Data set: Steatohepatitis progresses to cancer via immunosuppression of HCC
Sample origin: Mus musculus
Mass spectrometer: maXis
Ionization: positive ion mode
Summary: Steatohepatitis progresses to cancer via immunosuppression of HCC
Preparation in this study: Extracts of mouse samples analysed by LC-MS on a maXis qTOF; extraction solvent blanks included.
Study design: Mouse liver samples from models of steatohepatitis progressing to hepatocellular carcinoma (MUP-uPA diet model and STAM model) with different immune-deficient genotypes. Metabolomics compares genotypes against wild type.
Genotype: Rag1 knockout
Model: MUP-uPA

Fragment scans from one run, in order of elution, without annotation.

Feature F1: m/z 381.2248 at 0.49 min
126.0557[0.092], 132.1015[0.031], 138.0566[0.235],
144.0665[0.113], 168.0671[0.094], 186.0767[0.230],
204.0882[1.000], 205.0924[0.061], 250.1322[0.349],
251.1342[0.050]

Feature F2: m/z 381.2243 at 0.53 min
126.0552[0.188], 132.1039[0.048], 138.0560[0.363],
144.0666[0.153], 168.0673[0.134], 186.0780[0.252],
204.0883[1.000], 205.0923[0.072], 250.1304[0.373],
251.1335[0.039]

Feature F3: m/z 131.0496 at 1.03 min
86.0949[0.275], 103.0308[0.033], 103.0541[1.000],
116.0548[0.032], 131.0495[0.521]

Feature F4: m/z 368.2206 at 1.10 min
86.0964[0.122], 120.0800[0.116], 132.1030[0.303],
136.0769[0.053], 156.0772[0.049], 157.1355[0.190],
166.0887[0.129], 203.1406[1.000], 204.1436[0.146],
251.1151[0.052]

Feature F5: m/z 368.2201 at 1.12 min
86.0974[0.055], 120.0822[0.073], 132.1031[0.337],
157.1334[0.113], 166.0899[0.126], 203.1407[1.000],
204.1434[0.084], 251.1171[0.063], 339.2209[0.040],
366.1971[0.046]

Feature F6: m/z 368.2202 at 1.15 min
86.0950[0.032], 110.0702[0.031], 120.0816[0.055],
132.1028[0.238], 157.1338[0.126], 166.0894[0.141],
203.1404[1.000], 204.1427[0.145], 240.0557[0.039],
366.1802[0.052]

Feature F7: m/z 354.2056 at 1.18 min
110.0722[0.104], 120.0817[0.652], 132.1028[0.380],
143.1185[0.611], 166.0879[0.846], 188.0694[0.540],
189.1256[1.000], 190.1212[0.104], 209.1398[0.211],
352.1979[0.124]

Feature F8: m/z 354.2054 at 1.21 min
110.0714[0.122], 120.0807[0.266], 132.1040[0.247],
143.1186[0.467], 166.0880[0.699], 172.1000[0.082],
187.1086[0.083], 188.0693[0.517], 189.1247[1.000],
190.1254[0.111]

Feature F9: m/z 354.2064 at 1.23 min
86.0953[0.068], 120.0810[0.373], 132.1036[0.175],
137.0489[0.071], 143.1186[0.288], 166.0875[0.722],
188.0698[0.291], 189.1243[1.000], 190.1239[0.088],
237.1418[0.091]

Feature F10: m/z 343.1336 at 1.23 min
84.0802[0.072], 120.0816[0.554], 166.0879[1.000],
167.0909[0.104], 199.1454[0.110], 209.1072[0.087],
227.1064[0.182], 244.1777[0.074], 341.1981[0.116],
343.1354[0.116]

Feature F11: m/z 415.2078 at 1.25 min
126.0556[0.167], 137.0463[1.000], 138.0545[0.149],
144.0674[0.135], 166.0898[0.068], 186.0789[0.149],
204.0880[0.391], 250.1322[0.347], 251.1298[0.038],
253.0943[0.047]

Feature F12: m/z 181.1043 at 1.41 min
115.0523[0.194], 130.0646[0.630], 132.0792[0.520],
134.0593[0.322], 135.0676[1.000], 144.0844[0.203],
158.0720[0.493], 159.0938[0.383], 170.0614[0.960],
175.1224[0.339]

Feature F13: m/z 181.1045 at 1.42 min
132.0809[0.919], 135.0686[0.915], 144.0824[0.634],
158.0723[0.585], 159.0944[0.518], 159.9699[1.000],
170.0619[0.656], 173.0908[0.558], 175.1252[0.353],
181.1019[0.844]

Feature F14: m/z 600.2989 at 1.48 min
126.0560[0.266], 138.0589[0.131], 144.0654[0.207],
186.0770[0.244], 189.1225[0.055], 204.0878[0.719],
250.1306[1.000], 251.1344[0.058], 412.1840[0.159],
600.2969[0.066]

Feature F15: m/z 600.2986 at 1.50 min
126.0551[0.205], 138.0551[0.118], 144.0675[0.082],
186.0776[0.195], 204.0886[0.593], 250.1305[1.000],
251.1351[0.114], 366.1408[0.065], 412.1826[0.245],
600.2983[0.080]

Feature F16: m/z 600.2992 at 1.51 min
126.0572[0.198], 138.0553[0.083], 144.0677[0.161],
186.0788[0.222], 204.0885[0.633], 205.0901[0.048],
250.1303[1.000], 251.1338[0.097], 412.1819[0.232],
600.2975[0.077]

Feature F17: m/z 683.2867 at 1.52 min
204.0890[0.055], 250.1301[0.116], 272.1116[0.047],
272.1620[0.033], 434.1649[1.000], 435.1685[0.135]

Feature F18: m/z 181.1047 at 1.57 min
130.0679[0.388], 132.0816[1.000], 143.0718[0.343],
144.0825[0.645], 145.0840[0.172], 159.0921[0.331],
170.0611[0.628], 173.0917[0.653], 175.1189[0.291],
181.1035[0.200]

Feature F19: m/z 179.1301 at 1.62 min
84.0791[0.146], 86.0955[1.000], 112.0835[0.070],
129.1007[0.134], 130.0619[0.085], 132.0811[0.135],
144.0787[0.064], 147.1135[0.210], 170.0617[0.076],
179.1282[0.900]

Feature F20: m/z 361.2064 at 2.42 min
86.0959[0.213], 120.0816[0.324], 176.1097[0.097],
221.1305[1.000], 222.1340[0.134], 229.1209[0.174],
243.1361[0.236], 249.1258[0.363], 310.6825[0.130],
361.2057[0.481]

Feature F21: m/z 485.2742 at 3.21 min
86.0954[0.310], 120.0805[0.097], 159.0918[0.103],
199.1814[0.412], 215.1402[0.089], 227.1777[0.415],
372.1921[1.000], 372.6939[0.408], 373.2054[0.230],
485.2785[0.277]

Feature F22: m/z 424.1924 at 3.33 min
86.0952[0.091], 120.0825[0.103], 124.0748[0.086],
168.1383[0.070], 180.1039[1.000], 181.1048[0.075],
196.1325[0.068], 303.1717[0.958], 304.1748[0.168],
310.1804[0.084]

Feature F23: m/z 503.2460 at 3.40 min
86.0966[0.202], 120.0814[0.252], 129.1030[0.143],
136.0776[0.167], 159.0916[0.176], 173.1281[0.236],
201.1268[0.220], 229.1565[0.175], 485.2318[0.218],
503.2435[1.000]

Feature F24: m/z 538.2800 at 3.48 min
86.0959[1.000], 120.0813[0.586], 136.0756[0.528],
173.0930[0.710], 175.1216[0.545], 187.1444[0.431],
201.0906[0.382], 215.1391[0.657], 288.2078[0.496],
536.3051[0.689]

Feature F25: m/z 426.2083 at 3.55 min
86.0972[0.061], 120.0829[0.050], 180.1035[1.000],
181.1100[0.097], 305.1890[0.455], 306.1936[0.045],
353.2501[0.117], 371.2612[0.087], 389.2709[0.104],
426.2136[0.047]

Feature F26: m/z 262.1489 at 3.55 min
81.0695[0.261], 85.0640[0.077], 116.0736[0.075],
120.0842[0.111], 121.1013[0.083], 211.1114[0.070],
216.1514[0.070], 230.1850[0.105], 242.0124[0.088],
262.1511[1.000]

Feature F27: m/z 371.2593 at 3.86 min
85.0285[0.404], 95.0840[0.353], 144.0832[0.305],
215.1390[0.551], 253.1983[0.407], 257.1896[0.397],
270.1991[0.363], 353.2462[0.702], 369.2325[0.531],
371.2583[1.000]

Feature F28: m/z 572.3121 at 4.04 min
86.0950[0.684], 120.0812[0.261], 136.0768[0.252],
173.0936[0.173], 213.1263[0.171], 229.1542[0.175],
512.2821[0.248], 570.2944[0.175], 570.3488[0.224],
572.3093[1.000]

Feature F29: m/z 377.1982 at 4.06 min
86.0987[0.312], 179.1467[0.363], 183.1132[0.312],
209.1353[0.350], 277.2157[1.000], 278.2257[0.333],
295.2256[0.461], 296.1552[0.312], 357.2412[0.282],
375.2056[0.393]

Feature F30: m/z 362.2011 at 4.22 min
150.0592[0.122], 222.1519[0.232], 230.1214[0.132],
240.1603[0.254], 241.1429[0.122], 268.1917[0.421],
288.1646[0.152], 316.1954[0.345], 360.1982[0.180],
362.2012[1.000]

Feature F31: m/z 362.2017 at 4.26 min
133.0323[0.128], 163.0792[0.113], 184.1194[0.174],
222.1548[0.241], 236.1312[0.115], 240.1637[0.192],
268.1969[0.346], 360.1548[0.121], 360.2426[0.140],
362.2001[1.000]

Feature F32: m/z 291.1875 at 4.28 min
134.0951[0.405], 147.1211[0.730], 231.1499[0.405],
245.1334[0.483], 246.1482[0.753], 252.1438[0.483],
273.1040[1.000], 274.2162[0.809], 274.7028[0.449],
280.1463[0.427]

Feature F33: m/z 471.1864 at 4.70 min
195.0641[0.088], 213.0775[0.076], 281.0976[0.115],
299.1125[0.166], 301.1541[0.058], 355.2703[0.116],
367.1385[0.182], 373.2777[0.068], 385.1447[0.106],
471.1852[1.000]

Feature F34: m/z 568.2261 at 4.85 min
393.2143[0.115], 411.2215[0.570], 429.2327[0.481],
447.2448[0.240], 509.1878[0.097], 527.2006[0.440],
528.1995[0.201], 545.2092[1.000], 546.2092[0.171],
547.2067[0.146]

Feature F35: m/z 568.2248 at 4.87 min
393.2094[0.195], 411.2235[0.523], 412.2243[0.149],
429.2321[0.427], 430.2378[0.167], 447.2430[0.270],
527.2014[0.727], 528.2003[0.207], 545.2082[1.000],
546.2181[0.244]

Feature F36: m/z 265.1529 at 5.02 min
132.0615[0.275], 206.1158[0.295], 223.1205[0.265],
224.1257[1.000], 233.1311[0.670], 242.1285[0.390],
245.1354[0.260], 251.1398[0.235], 254.1503[0.630],
263.1509[0.415]

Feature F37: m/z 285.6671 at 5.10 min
159.1193[0.146], 206.1126[0.304], 215.1207[0.314],
224.1261[0.846], 233.1301[0.548], 242.1346[0.217],
251.1450[0.292], 260.1491[1.000], 272.1572[0.708],
274.1606[0.152]

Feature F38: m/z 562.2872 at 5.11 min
75.0259[0.483], 174.0957[0.483], 227.1531[0.453],
428.3031[0.996], 446.3129[0.551], 464.3201[0.551],
465.3304[0.517], 482.3307[1.000], 559.2949[0.701],
559.3293[0.453]

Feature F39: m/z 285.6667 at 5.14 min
191.1019[0.245], 197.1089[0.248], 206.1126[0.311],
215.1203[0.482], 224.1264[1.000], 233.1321[0.588],
242.1380[0.531], 251.1398[0.395], 260.1486[0.537],
272.1561[0.537]

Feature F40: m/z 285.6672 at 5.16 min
206.1165[0.268], 215.1228[0.358], 224.1248[1.000],
233.1320[0.480], 242.1368[0.325], 245.1455[0.210],
251.1450[0.200], 260.1467[0.407], 263.1519[0.311],
272.1574[0.179]

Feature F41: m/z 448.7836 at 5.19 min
355.2623[0.627], 373.2792[0.501], 396.3318[0.375],
410.2618[0.372], 414.3355[0.449], 429.2282[0.525],
430.2321[0.387], 437.2761[0.604], 446.2783[0.402],
447.2437[1.000]

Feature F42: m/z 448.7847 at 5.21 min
159.1190[0.375], 355.2658[0.763], 410.2587[0.499],
410.7632[0.372], 419.2628[0.595], 428.2704[0.390],
429.2438[0.348], 437.2784[0.559], 437.7781[0.577],
447.2440[1.000]

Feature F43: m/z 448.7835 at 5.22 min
355.2651[0.881], 373.2754[0.464], 401.2558[0.520],
413.3052[0.333], 414.3169[0.362], 428.2641[0.398],
429.2335[0.602], 431.3156[0.473], 437.2816[0.672],
447.2405[1.000]

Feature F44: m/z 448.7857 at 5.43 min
177.0982[0.150], 355.2675[0.368], 428.2706[0.236],
429.2311[0.395], 430.2391[0.183], 437.2775[0.516],
437.7734[0.155], 446.2846[1.000], 446.7885[0.510],
447.2493[0.780]

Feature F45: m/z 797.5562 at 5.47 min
311.2043[0.071], 353.2485[0.510], 354.2476[0.104],
355.2632[0.243], 371.2590[1.000], 372.2644[0.338],
373.2733[0.216], 389.2679[0.422], 390.2708[0.108],
391.2862[0.263]

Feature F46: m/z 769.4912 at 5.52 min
173.1329[0.042], 279.2333[1.000], 280.2379[0.199],
344.1890[0.086], 353.2500[0.107], 355.2625[0.125],
371.2615[0.079], 373.2753[0.103], 389.2701[0.057],
407.2876[0.047]

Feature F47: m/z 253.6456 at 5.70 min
125.0970[0.131], 149.0536[0.135], 197.1047[0.139],
206.1214[0.238], 215.1210[0.377], 221.0706[0.139],
224.1247[1.000], 233.1299[0.287], 235.0868[0.139],
242.1381[0.193]

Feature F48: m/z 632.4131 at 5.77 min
355.2640[1.000], 356.2691[0.309], 373.2781[0.402],
374.2780[0.159], 429.2331[0.189], 447.2410[0.371],
465.2535[0.700], 466.2593[0.226], 483.2650[0.195],
632.4163[0.414]

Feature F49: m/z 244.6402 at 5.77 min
81.0696[0.113], 170.0796[0.075], 197.1148[0.065],
206.1158[0.089], 215.1217[0.100], 224.1267[0.557],
233.0943[0.069], 233.1324[0.957], 242.0945[0.061],
242.1367[1.000]

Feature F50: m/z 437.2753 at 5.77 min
355.2627[1.000], 356.2712[0.438], 373.2801[0.192],
374.2772[0.211], 389.1646[0.198], 401.2681[0.220],
409.1731[0.195], 427.1920[0.211], 428.2734[0.220],
435.2636[0.441]

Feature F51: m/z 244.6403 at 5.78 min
91.0512[0.036], 177.0842[0.051], 193.0448[0.037],
206.1130[0.036], 215.1230[0.063], 224.1269[0.500],
233.1319[0.563], 234.1390[0.031], 242.1372[1.000],
243.1346[0.036]

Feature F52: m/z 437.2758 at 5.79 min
139.0540[0.223], 145.1033[0.295], 353.2031[0.331],
355.2658[1.000], 356.2669[0.289], 373.2795[0.239],
405.1585[0.220], 409.1944[0.252], 435.2447[0.377],
435.2839[0.531]

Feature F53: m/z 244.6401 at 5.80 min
81.0690[0.058], 119.0856[0.061], 171.1215[0.049],
206.1164[0.063], 215.1246[0.085], 216.1233[0.063],
224.1260[0.403], 233.1309[0.597], 234.1377[0.081],
242.1359[1.000]

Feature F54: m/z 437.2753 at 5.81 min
139.0504[0.205], 139.1123[0.101], 291.1911[0.103],
339.2247[0.127], 353.1999[0.187], 355.2636[0.535],
373.2716[0.185], 407.1770[0.109], 435.2257[0.155],
435.2878[1.000]

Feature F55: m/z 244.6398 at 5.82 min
145.1038[0.061], 169.0206[0.034], 170.0781[0.138],
215.1193[0.089], 224.1270[0.320], 233.0851[0.046],
233.1335[0.631], 235.1146[0.035], 235.1410[0.044],
242.1363[1.000]

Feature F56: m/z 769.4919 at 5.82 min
213.1653[0.056], 279.2336[0.302], 280.2350[0.063],
337.2549[0.071], 355.2646[1.000], 356.2668[0.220],
362.3288[0.139], 373.2745[0.846], 374.2768[0.218],
391.2847[0.061]

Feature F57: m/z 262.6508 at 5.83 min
169.0739[0.090], 197.1091[0.164], 201.0581[0.096],
215.1190[0.139], 224.1275[0.422], 233.1314[0.713],
242.1348[1.000], 251.1513[0.125], 254.1494[0.148],
254.2026[0.084]

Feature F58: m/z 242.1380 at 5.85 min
155.0758[0.119], 156.0961[0.091], 171.1225[0.174],
200.0348[0.102], 206.1139[0.282], 215.1336[0.116],
217.1224[0.097], 224.1262[0.542], 233.1327[1.000],
242.1348[0.958]

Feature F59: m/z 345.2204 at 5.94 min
146.0620[0.148], 162.0541[0.153], 170.0614[0.146],
172.0401[0.158], 184.0758[0.232], 205.0622[0.102],
219.0847[0.123], 284.2064[0.229], 285.1968[0.622],
345.2189[1.000]

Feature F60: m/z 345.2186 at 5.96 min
109.0916[0.056], 146.0603[0.060], 147.0573[0.068],
162.0536[0.071], 184.0744[0.130], 229.0791[0.058],
284.2050[0.125], 285.1965[0.217], 301.2155[0.060],
345.2192[1.000]
